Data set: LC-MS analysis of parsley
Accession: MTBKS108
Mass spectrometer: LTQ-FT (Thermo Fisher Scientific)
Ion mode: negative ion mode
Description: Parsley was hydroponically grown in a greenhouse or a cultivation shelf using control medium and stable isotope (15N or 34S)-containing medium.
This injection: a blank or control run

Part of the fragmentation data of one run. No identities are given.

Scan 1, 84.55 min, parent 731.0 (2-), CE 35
**LARGE [over 20%]** 255.3,293.1,307.4,325.2,381.0,712.4,713.3
**SMALL [up to 20%]** 281.1,423.3,431.0,569.3,634.4,643.1,749.7

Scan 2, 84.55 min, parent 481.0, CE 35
**LARGE [over 20%]** 169.0,245.1,280.9,331.0,418.8,419.5,423.5,435.5,436.6,437.3,452.9,462.3,463.3,464.5

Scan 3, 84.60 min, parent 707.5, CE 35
**LARGE [over 20%]** 277.3,278.5,279.3,280.2,445.6,690.2
**SMALL [up to 20%]** 428.2,447.4,518.2,636.5,662.4,664.4,665.2,688.3

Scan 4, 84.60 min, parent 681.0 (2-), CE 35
**LARGE [over 20%]** 281.0,331.1,381.0,419.0,442.3,509.7,527.4,580.7,593.5,619.4,620.4,636.4,661.0,662.4

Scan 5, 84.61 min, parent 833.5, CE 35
**LARGE [over 20%]** 255.2,279.4,297.1,391.3,407.4,553.2,571.1,732.8,745.4,788.8,812.9,814.0,815.3,823.7

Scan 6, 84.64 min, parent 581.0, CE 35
**LARGE [over 20%]** 269.2,281.0,331.1,381.1,467.2,493.2,535.4,536.5,537.4,543.3,544.5,561.1,562.3,563.4

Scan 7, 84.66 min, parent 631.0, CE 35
**LARGE [over 20%]** 219.1,280.9,331.1,387.1,431.0,432.3,461.3,563.3,570.6,584.3,587.2,588.1,612.2,613.0

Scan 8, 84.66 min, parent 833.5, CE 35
**LARGE [over 20%]** 241.0,255.4,391.2,415.2,553.4,571.4,577.5,771.9,787.5,788.6,790.3,797.4,813.0
**SMALL [up to 20%]** 795.2

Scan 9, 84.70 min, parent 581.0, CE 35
**LARGE [over 20%]** 269.0,281.1,319.0,331.1,381.0,463.4,518.4,521.5,535.3,536.3,537.3,562.8,563.6
**SMALL [up to 20%]** 397.4

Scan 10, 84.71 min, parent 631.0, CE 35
**LARGE [over 20%]** 281.1,369.1,380.9,481.0,542.8,566.9,573.3,584.5,587.8,594.3,595.4,612.1,613.6,615.4

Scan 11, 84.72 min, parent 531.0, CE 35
**LARGE [over 20%]** 169.0,281.0,331.1,381.0,434.3,471.4,480.4,487.2,487.9,494.3,495.2,512.4,513.3
**SMALL [up to 20%]** 486.3

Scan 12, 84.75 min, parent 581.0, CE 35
**LARGE [over 20%]** 169.1,281.1,331.0,381.1,431.1,451.1,493.3,508.0,522.0,536.3,537.5,545.3,562.7,563.5

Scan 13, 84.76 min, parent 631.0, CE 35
**LARGE [over 20%]** 219.0,280.9,281.8,331.2,369.1,381.0,431.0,450.6,474.4,481.0,546.7,550.8,586.8,590.7

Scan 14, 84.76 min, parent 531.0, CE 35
**LARGE [over 20%]** 269.2,281.0,331.1,381.0,399.3,434.3,441.6,472.3,485.1,486.7,491.1,510.9,512.7,513.4

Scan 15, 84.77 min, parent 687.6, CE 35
**LARGE [over 20%]** 641.7
**SMALL [up to 20%]** 271.6,319.3,435.5,541.7,590.2,621.0,641.1,643.3,644.0,649.5,651.6,667.3,687.5

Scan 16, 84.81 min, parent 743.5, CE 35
**LARGE [over 20%]** 508.3,509.3,681.0
**SMALL [up to 20%]** 279.2,280.1,281.4,283.3,414.3,507.5,589.0,701.8,711.4,725.1,726.8

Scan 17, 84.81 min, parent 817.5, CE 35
**LARGE [over 20%]** 537.4,538.4,539.3,561.4,562.4
**SMALL [up to 20%]** 335.3,563.4,580.6,618.0,665.9,726.4,772.3,799.6,817.6

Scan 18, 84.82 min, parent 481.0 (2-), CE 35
**LARGE [over 20%]** 245.0,281.0,331.1,423.2,435.5,437.2,445.2,462.3,463.4,464.5
**SMALL [up to 20%]** 169.0,392.4,421.4,461.1

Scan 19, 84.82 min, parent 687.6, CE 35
**LARGE [over 20%]** 641.7
**SMALL [up to 20%]** 243.0,335.0,340.8,443.1,499.5,618.6,619.8,625.6,629.2,643.1,666.9,669.3,670.2

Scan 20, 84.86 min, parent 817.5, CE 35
**LARGE [over 20%]** 537.3,561.4
**SMALL [up to 20%]** 283.4,538.3,562.4,579.1,659.4,693.1,743.6,769.0,777.2,796.8

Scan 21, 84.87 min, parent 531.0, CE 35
**LARGE [over 20%]** 269.1,281.1,331.0,381.0,435.3,447.6,484.1,485.5,486.5,493.9,495.1,512.6,513.5,515.4

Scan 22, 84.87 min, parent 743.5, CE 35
**LARGE [over 20%]** 508.3,509.3,681.0
**SMALL [up to 20%]** 255.4,277.3,279.4,281.2,413.4,415.4,489.7,507.3,724.9,726.0,726.7

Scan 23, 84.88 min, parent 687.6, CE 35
**LARGE [over 20%]** 641.7
**SMALL [up to 20%]** 281.4,329.3,353.2,385.6,391.6,583.0,624.3,629.7,640.6,653.1,667.0,668.9,671.0

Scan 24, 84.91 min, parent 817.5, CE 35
**LARGE [over 20%]** 537.3,538.4,561.4
**SMALL [up to 20%]** 455.0,511.0,562.2,579.3,743.3,750.1,771.6,773.3,799.1,800.1,807.7

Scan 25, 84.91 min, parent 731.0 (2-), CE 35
**LARGE [over 20%]** 255.3,293.4,325.4,481.1,667.3,686.7,694.0,698.4,712.2,713.5
**SMALL [up to 20%]** 381.2,581.0,684.0,703.2

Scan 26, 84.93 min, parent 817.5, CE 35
**LARGE [over 20%]** 537.3,538.3,561.3,562.5,772.4
**SMALL [up to 20%]** 414.3,539.2,555.7,563.4,701.2,775.1,778.3,799.1,801.3

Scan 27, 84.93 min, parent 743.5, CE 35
**LARGE [over 20%]** 508.4,509.4,681.0
**SMALL [up to 20%]** 277.4,278.9,311.5,413.6,507.4,617.6,655.4,678.1,685.2,700.9,724.8

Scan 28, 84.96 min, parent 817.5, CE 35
**LARGE [over 20%]** 537.3,538.1,561.4
**SMALL [up to 20%]** 562.2,579.5,580.5,703.8,743.5,752.0,757.4,770.9,773.2,797.0,798.8

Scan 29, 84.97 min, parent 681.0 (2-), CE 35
**LARGE [over 20%]** 279.1,281.2,380.5,400.9,415.4,419.3,430.8,451.4,509.1,524.7,620.4,634.6,637.4,639.0

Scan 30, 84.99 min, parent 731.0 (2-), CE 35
**LARGE [over 20%]** 218.9,249.2,255.2,293.3,325.2,331.2,626.7,684.6,710.0,711.1,713.6
**SMALL [up to 20%]** 336.1,381.2,580.7

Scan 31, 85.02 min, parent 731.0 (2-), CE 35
**LARGE [over 20%]** 293.2,325.2,423.3,572.6,684.6,694.4
**SMALL [up to 20%]** 255.3,281.0,284.4,441.3,481.6,488.0,686.1,713.5

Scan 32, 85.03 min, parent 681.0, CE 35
**LARGE [over 20%]** 251.0,275.3,278.4,279.2,381.1,481.2,605.9,613.4,633.9,636.8,641.3,662.1,662.9,663.7

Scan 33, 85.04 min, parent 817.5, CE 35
**LARGE [over 20%]** 537.3,538.4,561.5,562.4
**SMALL [up to 20%]** 539.3,563.4,580.5,691.4,694.0,772.4,773.6,798.0,800.1,801.2

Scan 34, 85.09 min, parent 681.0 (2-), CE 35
**LARGE [over 20%]** 279.3,281.0,331.0,430.8,480.8,490.9,547.5,584.3,587.5,598.8,637.2,637.9,662.7,671.4

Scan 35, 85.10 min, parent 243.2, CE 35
**LARGE [over 20%]** 171.1
**SMALL [up to 20%]** 71.0,181.2,197.2,199.0,225.1,226.0

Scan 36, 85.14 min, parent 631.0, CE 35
**LARGE [over 20%]** 218.9,281.0,369.0,381.1,562.9,584.2,585.9,586.6,611.2,612.4,613.2
**SMALL [up to 20%]** 542.6,551.2,591.2

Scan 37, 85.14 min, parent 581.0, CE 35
**LARGE [over 20%]** 268.8,281.0,299.0,319.1,330.9,381.0,536.4,562.5,563.5
**SMALL [up to 20%]** 219.2,423.4,496.9,527.2,537.0

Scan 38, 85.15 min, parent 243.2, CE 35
**LARGE [over 20%]** 171.2
**SMALL [up to 20%]** 181.2,199.2,225.1,226.1

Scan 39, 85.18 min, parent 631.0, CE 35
**LARGE [over 20%]** 281.1,331.0,369.0,430.9,545.4,549.9,567.4,571.3,574.3,584.2,586.5,594.3,603.1,612.3

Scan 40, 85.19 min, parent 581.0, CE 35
**LARGE [over 20%]** 281.0,330.9,381.1,430.9,439.5,507.9,518.6,519.8,534.4,535.4,544.3,545.5,562.4,563.6

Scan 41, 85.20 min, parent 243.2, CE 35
**LARGE [over 20%]** 171.1
**SMALL [up to 20%]** 181.1,199.1,225.1

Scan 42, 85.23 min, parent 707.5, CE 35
**LARGE [over 20%]** 277.3,279.2
**SMALL [up to 20%]** 332.9,429.4,445.1,447.5,653.4,661.2,671.4,688.9,689.8

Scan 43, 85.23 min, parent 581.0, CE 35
**LARGE [over 20%]** 281.1,319.1,331.0,381.1,431.3,519.6,521.5,523.3,534.1,535.2,537.3,544.1,562.6,563.6

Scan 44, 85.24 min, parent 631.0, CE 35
**LARGE [over 20%]** 281.1,331.0,387.1,431.0,475.4,482.1,529.6,566.9,587.4,594.1,603.2,612.3,613.3,614.3

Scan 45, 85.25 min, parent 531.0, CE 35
**LARGE [over 20%]** 168.9,271.3,281.1,331.0,381.2,434.2,471.2,473.4,479.4,484.4,494.0,496.3,512.2,513.2

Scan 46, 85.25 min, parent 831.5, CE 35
**LARGE [over 20%]** 255.2,279.3,391.3,553.2,553.9,571.3,577.3,749.0,787.4,789.2,790.5,797.2,812.9,815.1

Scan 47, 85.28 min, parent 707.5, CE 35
**LARGE [over 20%]** 277.3,279.2
**SMALL [up to 20%]** 405.0,445.3,447.4,497.5,622.6,660.9,663.4,667.0,670.8,687.1,689.0

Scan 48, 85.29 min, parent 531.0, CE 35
**LARGE [over 20%]** 281.1,330.9,380.9,434.2,435.2,467.2,479.6,485.7,487.3,496.3,511.2,513.5
**SMALL [up to 20%]** 169.0,512.7

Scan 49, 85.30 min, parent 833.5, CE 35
**LARGE [over 20%]** 255.2,297.0,391.3,485.3,553.4,564.7,571.5,577.4,787.4,815.5
**SMALL [up to 20%]** 279.3,393.1,415.1,789.9

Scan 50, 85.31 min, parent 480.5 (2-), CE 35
**LARGE [over 20%]** 281.1,330.9,435.7,437.4,463.3,464.4
**SMALL [up to 20%]** 219.1,393.3,395.3,409.4,421.4,423.0,435.0,436.5

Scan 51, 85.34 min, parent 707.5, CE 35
**LARGE [over 20%]** 277.2,279.4,445.3
**SMALL [up to 20%]** 233.1,278.8,447.1,611.6,645.1,661.4,671.1,677.8,687.0,688.9,689.8

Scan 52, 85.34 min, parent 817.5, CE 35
**LARGE [over 20%]** 537.4,561.3
**SMALL [up to 20%]** 279.4,505.5,529.8,538.3,562.2,579.7,675.5,748.0,771.6,773.0,799.1

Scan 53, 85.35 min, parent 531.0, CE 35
**LARGE [over 20%]** 269.1,281.1,331.1,434.3,443.0,484.1,486.2,487.2,494.4,503.3,510.9,512.4,513.3
**SMALL [up to 20%]** 441.3

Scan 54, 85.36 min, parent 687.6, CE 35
**LARGE [over 20%]** 641.2,641.8
**SMALL [up to 20%]** 560.5,597.7,602.8,607.4,625.1,642.9,651.2,657.6,660.0,667.2,668.3,669.4

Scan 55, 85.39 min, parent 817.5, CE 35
**LARGE [over 20%]** 537.3,561.3
**SMALL [up to 20%]** 538.2,555.3,562.4,636.9,724.8,733.1,770.9,772.8,796.7

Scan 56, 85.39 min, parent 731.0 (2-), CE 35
**LARGE [over 20%]** 255.4,269.0,281.0,293.1,325.3,331.0,381.0,531.0,532.6,684.3,687.2,731.2
**SMALL [up to 20%]** 624.2,695.8

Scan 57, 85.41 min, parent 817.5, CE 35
**LARGE [over 20%]** 537.5,538.4,539.5,561.5,562.3,772.3,800.4
**SMALL [up to 20%]** 536.2,563.2,722.4,752.3,774.8,795.2,799.1

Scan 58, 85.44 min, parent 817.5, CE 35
**LARGE [over 20%]** 537.4,561.4
**SMALL [up to 20%]** 538.3,571.0,749.2,757.5,771.9,806.4

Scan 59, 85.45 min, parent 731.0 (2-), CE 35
**LARGE [over 20%]** 255.3,293.3,325.2,381.1
**SMALL [up to 20%]** 269.1,281.0,331.0,531.2,581.1,610.2,641.4,662.8,684.7,712.8

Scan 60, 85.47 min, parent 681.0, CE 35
**LARGE [over 20%]** 275.0,279.2,281.2,331.1,410.1,430.9,445.6,556.2,600.4,612.4,637.0,657.1,662.5
**SMALL [up to 20%]** 636.3

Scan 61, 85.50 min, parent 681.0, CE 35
**LARGE [over 20%]** 331.1,381.0,431.0,531.0,537.2,569.4,601.4,619.4,622.5,633.9,634.7,637.3,653.5,662.4

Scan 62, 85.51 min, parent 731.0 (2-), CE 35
**LARGE [over 20%]** 255.3,281.1,293.3,325.3,531.1,712.1,713.1
**SMALL [up to 20%]** 275.3,368.9,377.2,475.3,486.4,514.6,613.6

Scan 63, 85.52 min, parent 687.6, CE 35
**LARGE [over 20%]** 641.7
**SMALL [up to 20%]** 310.2,324.9,355.0,393.4,397.3,441.2,628.0,629.4,649.5,667.0,667.8,669.4,687.6

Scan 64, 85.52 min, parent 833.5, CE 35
**LARGE [over 20%]** 255.2,279.3,391.3,552.9,553.5,571.4,577.4,725.3,787.6,789.4,813.2,815.2
**SMALL [up to 20%]** 409.6,705.9

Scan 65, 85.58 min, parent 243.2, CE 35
**LARGE [over 20%]** 171.1
**SMALL [up to 20%]** 181.3,197.3,199.2,225.3

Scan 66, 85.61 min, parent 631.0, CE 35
**LARGE [over 20%]** 281.0,311.5,319.1,331.2,431.1,481.1,512.2,544.2,571.7,584.5,585.7,588.6,593.7,612.5

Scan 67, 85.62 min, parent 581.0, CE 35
**LARGE [over 20%]** 281.1,311.4,319.1,331.1,381.0,413.4,518.2,533.9,562.5,563.4
**SMALL [up to 20%]** 451.5,500.5,536.7,544.5

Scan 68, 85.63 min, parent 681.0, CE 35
**LARGE [over 20%]** 275.2,279.5,281.3,331.2,380.9,531.1,590.9,622.5,634.2,644.4,646.5,661.0,662.0,663.5

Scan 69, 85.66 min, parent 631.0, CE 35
**LARGE [over 20%]** 281.1,318.2,330.9,368.9,381.1,431.2,551.2,583.4,585.1,587.0,593.3,612.2,613.4,631.3

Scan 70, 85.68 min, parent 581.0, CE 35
**LARGE [over 20%]** 169.1,281.1,319.1,331.1,381.1,483.7,493.8,499.9,521.4,534.7,536.0,539.7,544.7,562.4

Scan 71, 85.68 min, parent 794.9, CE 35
**LARGE [over 20%]** 730.9,748.5
**SMALL [up to 20%]** 464.3,537.8,758.6,775.0,776.8

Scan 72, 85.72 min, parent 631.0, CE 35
**LARGE [over 20%]** 281.2,286.8,319.2,331.1,433.2,455.2,562.5,584.4,586.6,589.5,596.7,612.3,613.4,614.2

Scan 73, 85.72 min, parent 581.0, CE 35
**LARGE [over 20%]** 281.1,309.5,331.0,381.1,484.3,490.3,521.5,534.2,535.1,536.5,537.5,562.4,563.6,581.2

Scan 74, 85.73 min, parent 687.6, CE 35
**LARGE [over 20%]** 641.6
**SMALL [up to 20%]** 280.4,313.3,356.9,383.2,479.1,532.2,534.4,543.3,623.7,651.2,669.5,670.5,671.4

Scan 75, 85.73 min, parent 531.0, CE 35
**LARGE [over 20%]** 219.0,257.9,277.1,281.1,331.0,403.0,434.0,446.1,456.5,470.4,473.5,486.2,512.5,513.3

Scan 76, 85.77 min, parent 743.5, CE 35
**LARGE [over 20%]** 507.4,508.4,509.3,681.0
**SMALL [up to 20%]** 277.4,279.3,293.3,413.3,483.4,699.0,700.7,705.1,725.0,727.5

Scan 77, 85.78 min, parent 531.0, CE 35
**LARGE [over 20%]** 218.9,281.1,331.1,381.2,387.1,423.1,434.1,463.2,485.3,487.4,494.2,497.7,512.5,513.3

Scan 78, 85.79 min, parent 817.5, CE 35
**LARGE [over 20%]** 537.4,538.4,539.2,556.7,561.2,562.4,772.3,800.2
**SMALL [up to 20%]** 243.4,580.6,618.0,688.3,782.6,799.0

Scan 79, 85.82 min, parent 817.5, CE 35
**LARGE [over 20%]** 537.3,561.3
**SMALL [up to 20%]** 345.0,538.4,562.3,579.2,597.9,715.8,773.8

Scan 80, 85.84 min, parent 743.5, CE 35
**LARGE [over 20%]** 508.3,509.3,680.9
**SMALL [up to 20%]** 277.3,293.1,414.7,415.5,484.6,507.3,641.5,665.6,701.6,703.2,727.1

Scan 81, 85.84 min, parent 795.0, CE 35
**LARGE [over 20%]** 731.0,748.6
**SMALL [up to 20%]** 225.2,464.1,465.6,573.4,710.7,775.0

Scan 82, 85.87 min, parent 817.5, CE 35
**LARGE [over 20%]** 537.4,561.2
**SMALL [up to 20%]** 538.3,562.4,579.4,673.1,696.4,736.8,771.0,781.2,799.2,799.8

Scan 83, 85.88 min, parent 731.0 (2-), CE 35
**LARGE [over 20%]** 255.2,293.3,325.4,684.3,713.3
**SMALL [up to 20%]** 307.0,381.1,430.7,480.9,629.8,671.0,686.6,710.8,714.5

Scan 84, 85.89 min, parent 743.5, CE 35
**LARGE [over 20%]** 508.4,509.3,680.9
**SMALL [up to 20%]** 253.3,255.0,278.2,474.9,485.3,488.2,501.0,507.5,665.4,724.9,727.3

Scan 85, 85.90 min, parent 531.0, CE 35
**LARGE [over 20%]** 219.0,281.0,331.1,375.8,381.2,468.9,477.4,495.1,511.3,512.4,513.3
**SMALL [up to 20%]** 391.5,446.3,484.2

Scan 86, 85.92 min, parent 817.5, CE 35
**LARGE [over 20%]** 537.4,561.2
**SMALL [up to 20%]** 538.4,555.7,562.4,577.4,757.8,771.1,773.5,799.0

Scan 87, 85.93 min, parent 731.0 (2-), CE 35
**LARGE [over 20%]** 255.2,269.0,281.1,293.3,325.2,331.2,380.8,423.1,619.4,710.8,713.1
**SMALL [up to 20%]** 302.1,543.4,595.0

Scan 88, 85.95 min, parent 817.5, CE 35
**LARGE [over 20%]** 537.4,538.3,562.5
**SMALL [up to 20%]** 490.3,539.2,561.2,563.5,618.4,771.5,772.4,774.3,775.4,780.3,800.9

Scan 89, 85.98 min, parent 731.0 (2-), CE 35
**LARGE [over 20%]** 255.4,280.9,293.3,325.4,330.9,381.2,393.6,507.4,573.6,641.3,686.6,712.4
**SMALL [up to 20%]** 531.2,699.1

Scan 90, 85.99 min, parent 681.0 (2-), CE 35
**LARGE [over 20%]** 280.3,307.1,331.1,419.2,431.2,480.3,600.6,603.1,606.0,618.8,620.7,637.7,661.1,662.6

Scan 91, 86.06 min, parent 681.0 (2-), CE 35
**LARGE [over 20%]** 281.0,380.8,419.1,481.1,505.2,583.4,601.8,620.8,634.9,637.0,645.5,661.2,662.4,663.5
